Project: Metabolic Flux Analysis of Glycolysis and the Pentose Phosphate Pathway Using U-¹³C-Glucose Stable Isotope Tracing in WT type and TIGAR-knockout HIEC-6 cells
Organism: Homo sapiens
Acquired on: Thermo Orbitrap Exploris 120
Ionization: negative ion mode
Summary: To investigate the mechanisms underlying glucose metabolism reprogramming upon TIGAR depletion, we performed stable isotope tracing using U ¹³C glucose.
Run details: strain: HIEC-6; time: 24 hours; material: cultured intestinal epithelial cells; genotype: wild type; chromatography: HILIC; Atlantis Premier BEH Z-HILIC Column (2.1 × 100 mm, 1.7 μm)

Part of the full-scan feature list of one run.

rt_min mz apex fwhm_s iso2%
2.45 357.9264 2.0e5 4 -
2.46 132.0125 1.8e6 4 -
2.46 115.9207 1.1e6 2 -
2.46 377.1227 9.8e5 4 -
2.46 317.1017 8.2e5 3 44
2.46 451.1188 8.2e5 4 -
2.46 246.0281 7.8e5 5 -
2.46 208.0559 4.8e5 3 -
2.46 306.0493 4.7e5 6 46
2.46 283.0027 4.2e5 6 -
2.46 94.9808 4.2e5 3 -
2.46 288.0766 4.1e5 5 -
2.46 381.0950 3.7e5 3 -
2.46 530.1995 3.2e5 3 -
2.46 247.0260 3.1e5 5 -
2.46 265.1479 3.1e5 5 -
2.46 125.8747 2.9e5 6 -
2.46 343.1723 2.3e5 2 -
2.46 202.0383 2.2e5 5 -
2.46 359.1499 2.1e5 4 -
2.46 240.9921 2.0e5 3 -
2.46 212.0904 2.0e6 5 -
2.46 448.1963 8.1e5 3 -
2.46 265.0366 5.1e5 5 -
2.46 122.9758 3.1e5 10 -
2.46 299.1378 2.8e5 3 -
2.47 307.0472 1.3e6 6 -
2.47 202.0788 9.8e5 4 -
2.47 171.0775 9.6e5 4 -
2.47 338.9950 3.6e5 3 -
2.47 316.8901 2.6e5 6 -
2.47 101.9338 2.4e5 2 -
2.47 344.0511 2.3e5 2 -
2.47 117.9287 7.2e5 6 -
2.47 209.1547 6.7e5 7 -
2.47 521.1916 4.3e5 3 -
2.47 476.1433 3.4e5 2 -
2.47 293.1754 3.3e5 5 -
2.47 201.0710 2.8e5 4 -
2.47 114.0309 2.4e5 3 -
2.47 365.1670 2.1e5 4 -
2.48 100.9336 1.4e6 3 -
2.48 157.0367 8.5e5 2 -
2.48 215.0674 8.0e5 5 -
2.48 427.0713 7.9e5 3 23
2.48 136.8917 6.1e5 5 -
2.48 132.0916 3.5e5 4 -
2.48 248.0237 3.3e5 5 -
2.48 142.0662 2.4e5 3 -
2.48 314.9927 2.4e5 4 -
2.48 134.8947 1.9e6 12 -
2.48 356.1591 9.4e5 3 -
2.48 522.1889 6.4e5 3 -
2.48 331.9535 4.9e5 4 -
2.48 390.0969 3.8e5 4 -
2.48 236.9528 2.4e5 7 -
2.48 159.0928 6.8e5 3 -
2.48 429.1544 5.9e5 3 -
2.48 116.0506 5.5e5 3 -
2.48 225.0645 5.1e5 4 -
2.48 333.9506 4.0e5 4 -
2.48 253.1445 3.1e5 7 -
2.48 358.0842 2.4e5 4 -
2.48 595.1844 2.2e5 2 -
2.49 146.9660 6.4e5 6 -
2.49 261.0412 4.6e5 4 -
2.49 249.0551 2.3e5 4 -
2.49 391.0943 2.1e5 4 -
2.49 288.0602 2.9e5 3 -
2.50 285.0852 6.9e5 4 -
2.50 135.8948 2.1e5 18 -
2.51 319.0231 2.4e5 4 -
2.52 307.0676 2.2e5 4 -
2.52 165.8373 3.2e5 3 -
2.52 114.9493 3.0e5 21 -
2.53 141.0169 1.4e6 3 -
2.53 159.9392 6.5e5 20 -
2.53 164.0717 3.0e5 6 -
2.53 117.9287 3.7e5 4 -
2.54 158.9391 1.7e6 7 -
2.56 102.0196 2.5e5 3 -
2.56 233.0867 7.6e5 3 -
2.56 147.0676 4.8e5 2 -
2.56 217.1095 4.6e5 2 -
2.56 132.0125 3.3e5 2 -
2.57 251.0972 1.5e6 2 5
2.57 281.1078 1.5e6 2 4
2.57 263.0972 8.8e5 3 5
2.57 146.0459 4.2e5 3 -
2.57 100.9336 4.1e5 3 -
2.57 153.0670 3.8e5 3 -
2.57 289.1307 3.5e5 2 -
2.57 85.0043 3.2e5 5 -
2.57 131.0907 3.8e5 5 -
2.59 170.8332 6.4e5 1 -
2.59 357.0616 3.3e5 7 -
2.60 117.9287 3.6e5 2 -
2.61 304.9791 2.2e5 11 -
2.61 170.8332 1.1e6 2 -
2.61 116.0353 4.0e5 2 -
